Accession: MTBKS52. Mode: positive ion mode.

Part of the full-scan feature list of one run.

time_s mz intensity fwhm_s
1043 618.610 5.5e1 8
1043 644.629 4.5e1 5
1043 582.607 5.7e1 12
1043 550.546 5.0e1 17
1044 608.614 7.2e1 21
1044 616.596 4.7e1 5
1045 664.681 5.0e1 3
1045 144.989 7.8e1 29
1046 607.597 4.5e1 10
1047 646.634 5.7e1 7
1047 595.605 4.7e1 17
1048 606.602 7.1e1 7
1048 592.581 6.5e1 4
1049 538.538 5.4e1 19
1049 662.668 4.8e1 3
1049 602.574 4.7e1 15
1049 636.643 6.0e1 3
1049 590.577 5.6e1 7
1049 596.620 5.3e1 6
1050 638.654 5.4e1 4
1051 594.608 7.3e1 5
1051 608.624 6.5e1 5
1051 566.570 6.3e1 8
1051 624.651 5.5e1 9
1051 101.076 9.6e1 22
1051 604.584 7.2e1 12
1051 592.595 6.8e1 4
1052 619.603 4.8e1 5
1053 576.550 4.9e1 4
1053 602.566 4.9e1 4
1053 688.685 4.7e1 9
1053 646.636 4.6e1 5
1053 564.560 5.7e1 17
1054 182.198 5.0e1 25
1054 606.612 6.6e1 5
1054 662.676 4.7e1 5
1055 102.132 8.3e1 7
1056 650.662 5.0e1 8
1056 467.116 7.0e1 4
1057 430.923 1.1e2 4
1058 265.973 7.8e1 13
1058 566.901 6.9e1 10
1058 578.578 6.3e1 9
1058 590.567 5.2e1 8
1058 226.962 1.8e2 9
1058 576.552 6.0e1 4
1059 226.959 1.8e2 6
1059 498.911 5.8e1 5
1059 562.546 4.6e1 7
1059 622.625 7.5e1 3
1059 498.921 5.9e1 8
1059 592.596 5.5e1 10
1059 604.590 5.0e1 4
1060 592.587 6.4e1 15
1060 430.930 1.3e2 7
1060 648.645 6.5e1 8
1060 690.678 4.8e1 6
1060 702.882 4.8e1 4
1061 362.940 7.5e1 12
1061 594.601 6.8e1 14
1061 566.571 5.6e1 7
1061 644.622 4.9e1 16
1061 554.577 4.5e1 8
1061 646.637 6.6e1 10
1061 596.611 5.9e1 3
1062 552.560 5.7e1 21
1062 582.601 5.5e1 25
1062 646.624 5.3e1 13
1062 660.652 5.3e1 8
1062 591.571 5.0e1 10
1062 605.583 5.3e1 7
1063 664.680 5.2e1 6
1063 554.566 4.9e1 5
1063 616.587 4.8e1 12
1063 579.582 4.7e1 4
1064 580.588 6.1e1 4
1064 607.591 5.0e1 4
1064 548.529 4.9e1 4
1064 678.704 4.5e1 4
1064 590.577 5.3e1 7
1064 568.588 5.1e1 4
1064 595.611 4.7e1 7
1065 634.630 6.5e1 13
1065 538.547 5.5e1 8
1065 658.636 4.7e1 11
1065 606.604 6.3e1 14
1065 632.613 5.9e1 5
1065 624.646 5.2e1 5
1066 579.570 5.1e1 6
1066 564.559 5.8e1 4
1066 550.544 5.4e1 8
1067 603.567 4.5e1 3
1068 103.961 1.2e2 7
1069 490.829 9.7e2 2
1069 486.830 2.2e2 2
1069 149.960 3.5e2 2
1069 308.902 1.2e2 2
1069 102.513 1.1e2 2
1069 421.813 1.0e2 3
1069 117.967 5.1e1 3
1069 408.812 4.9e1 4
1070 153.960 1.6e2 2
1070 243.894 1.3e2 4
1070 115.971 1.2e2 2
1070 270.896 1.1e2 5
1070 272.897 5.6e1 3
1070 169.985 5.4e1 6
1071 201.015 1.3e2 15
1071 358.826 4.9e1 3
1071 282.923 1.1e2 6
1072 282.919 1.1e2 6
1072 239.902 6.5e1 6
1072 241.892 4.9e2 6
1072 154.996 1.9e2 4
1073 133.934 5.3e1 4
1073 174.962 5.2e1 5
1074 172.967 1.1e2 4
1075 128.958 1.5e2 17
1076 303.894 8.5e1 7
1077 453.795 6.4e1 5
1077 158.968 2.9e2 20
1077 110.023 2.2e2 17
1078 182.991 2.5e2 17
1078 111.984 9.8e1 4
1078 139.973 9.7e1 27
1078 275.899 4.8e1 5
1078 185.994 4.8e1 6
1079 130.973 1.9e2 21
1079 142.969 1.0e2 14
1079 169.987 5.7e1 5
1079 363.803 8.2e1 19
1079 408.800 7.9e1 19
1079 114.973 7.1e1 20
1079 299.918 4.5e1 4
1079 185.990 4.5e1 10
1080 258.895 1.9e2 16
1080 147.977 7.1e1 8
1080 141.961 7.7e2 50
1080 155.000 2.2e2 17
1080 112.967 4.8e1 9
1081 287.902 1.3e2 7
1082 287.898 1.4e2 4
1082 259.899 5.8e1 4
1082 453.796 5.3e1 6
1083 113.966 6.4e2 28
1083 111.978 9.5e1 8
1083 185.992 5.6e1 5
1084 246.873 2.1e2 15
1086 159.976 7.3e1 25
1086 143.969 4.6e1 11
1090 142.970 7.6e1 15
1090 139.969 7.6e1 3
1092 182.989 8.4e1 10
1092 111.978 5.2e1 4
1093 186.968 5.5e1 6
1099 143.967 4.7e1 33
1100 186.964 5.2e1 6
1104 142.967 5.1e1 5
1112 142.969 5.3e1 14
1137 118.949 6.0e1 56
